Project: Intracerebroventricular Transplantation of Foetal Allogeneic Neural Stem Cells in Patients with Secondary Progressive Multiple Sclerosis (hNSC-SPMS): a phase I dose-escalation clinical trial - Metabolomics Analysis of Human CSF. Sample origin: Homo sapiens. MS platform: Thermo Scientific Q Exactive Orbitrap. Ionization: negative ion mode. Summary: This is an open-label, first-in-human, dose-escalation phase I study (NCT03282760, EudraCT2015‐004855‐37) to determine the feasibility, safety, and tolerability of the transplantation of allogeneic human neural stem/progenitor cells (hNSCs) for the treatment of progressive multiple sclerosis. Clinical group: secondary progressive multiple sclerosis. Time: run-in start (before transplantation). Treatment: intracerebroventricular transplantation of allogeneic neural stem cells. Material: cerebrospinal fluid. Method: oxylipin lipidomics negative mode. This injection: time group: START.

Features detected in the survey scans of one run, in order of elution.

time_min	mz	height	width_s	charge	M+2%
1.72	111.0552	5.4e4	70	-	-
1.72	241.1195	3.9e4	68	-	-
1.72	224.1040	3.7e4	63	-	-
1.72	232.1092	3.1e4	61	-	-
1.72	209.1042	3.0e4	61	-	-
1.72	218.9471	2.9e4	48	-	-
1.72	238.1198	2.3e4	25	-	-
1.72	188.8996	2.2e4	32	-	-
1.72	235.9262	2.3e5	67	-	-
1.72	153.0661	1.0e5	66	-	-
1.72	239.9031	9.4e4	61	-	-
1.72	146.9224	6.9e4	2	-	-
1.72	163.8461	2.8e4	41	-	-
1.72	375.8438	2.4e4	7	-	-
1.73	150.0664	3.3e5	69	-	-
1.73	194.0931	1.2e5	65	-	-
1.73	135.0554	8.8e4	67	-	-
1.73	183.0770	7.1e4	67	-	-
1.73	205.0728	3.4e4	29	-	-
1.73	181.0613	2.5e4	16	-	-
1.73	283.9298	2.4e4	35	-	-
1.73	118.9651	2.2e4	23	-	-
1.73	217.0727	2.1e4	13	-	-
1.74	123.0553	2.3e5	74	-	-
1.74	198.0881	4.1e4	67	-	-
1.74	171.0769	3.8e4	62	-	-
1.74	195.0771	3.5e4	66	-	-
1.74	212.1039	2.9e4	56	-	-
1.74	112.0504	2.8e4	60	-	-
1.74	117.0447	2.4e4	44	-	-
1.74	258.1362	2.0e4	5	-	-
1.74	307.8564	1.1e5	57	-	-
1.74	208.1089	7.2e4	66	-	-
1.74	141.0296	3.1e4	33	-	-
1.74	190.0617	2.8e4	28	-	-
1.74	186.0668	2.3e4	9	-	-
1.74	143.9380	2.2e4	10	-	-
1.75	108.0191	7.6e4	66	-	-
1.75	192.0774	6.4e4	65	-	-
1.75	202.9645	4.2e4	76	-	-
1.75	352.8544	3.9e4	40	-	-
1.75	127.0138	3.1e4	133	-	-
1.75	195.0884	2.3e4	29	-	-
1.76	310.8551	3.5e4	55	-	-
1.76	251.1152	2.7e4	23	-	-
1.76	157.8622	2.4e4	16	-	-
1.76	146.9223	6.5e4	2	-	-
1.76	129.8661	2.5e4	35	-	-
1.77	147.0555	6.4e4	69	-	-
1.77	131.0605	4.5e4	68	-	-
1.78	236.1041	4.2e4	65	-	-
1.78	209.8335	2.7e4	46	-	-
1.79	164.9305	5.7e4	58	-	-
1.79	281.9504	4.2e4	61	-	-
1.79	207.9493	2.2e4	16	-	-
1.79	235.9445	1.9e5	67	-	-
1.79	253.9553	9.7e4	61	-	-
1.79	145.9299	5.8e4	65	-	-
1.79	327.9744	3.9e4	22	-	-
1.79	179.8412	2.4e4	40	-	-
1.79	129.0295	2.3e4	20	-	-
1.79	171.9332	2.2e4	11	-	-
1.79	105.9346	2.2e4	5	-	-
1.81	221.1043	6.0e4	64	-	-
1.81	233.1044	5.1e4	36	-	-
1.81	196.8942	4.9e4	74	-	-
1.81	218.0934	3.7e4	62	-	-
1.81	150.0300	3.6e4	35	-	-
1.81	140.0582	3.0e4	68	-	-
1.81	137.0458	2.6e4	26	-	-
1.81	135.0190	2.1e4	13	-	-
1.81	200.0826	2.0e4	18	-	-
1.81	105.0446	7.7e4	70	-	-
1.81	235.1201	4.9e4	65	-	-
1.81	161.0713	3.6e4	65	-	-
1.81	183.0663	3.0e4	54	-	-
1.81	260.1156	2.4e4	23	-	-
1.82	191.0568	3.1e4	20	-	-
1.82	199.0618	2.3e4	26	-	-
1.83	219.1250	3.5e4	61	-	-
1.83	190.0730	3.5e4	27	-	-
1.83	158.0716	3.1e4	56	-	-
1.83	227.9126	2.3e4	35	-	-
1.83	274.1315	2.3e4	20	-	-
1.83	285.9274	2.2e4	27	-	-
1.83	218.1045	2.7e4	29	-	-
1.83	172.0510	2.4e4	26	-	-
1.84	161.0825	4.0e4	28	-	-
1.84	206.0820	3.1e4	3	-	-
1.84	214.0733	2.7e4	13	-	-
1.84	210.0782	2.4e4	9	-	-
1.84	154.9274	2.4e4	56	-	-
1.84	129.0448	2.4e4	27	-	-
1.85	164.0822	1.8e5	70	-	-
1.85	131.0353	1.6e5	29	-	-
1.85	159.0668	1.3e5	32	-	-
1.85	217.1093	1.1e5	65	-	-
1.85	216.0889	5.0e4	24	-	-
1.85	245.1043	3.7e4	65	-	-
1.85	230.1046	3.7e4	36	-	-
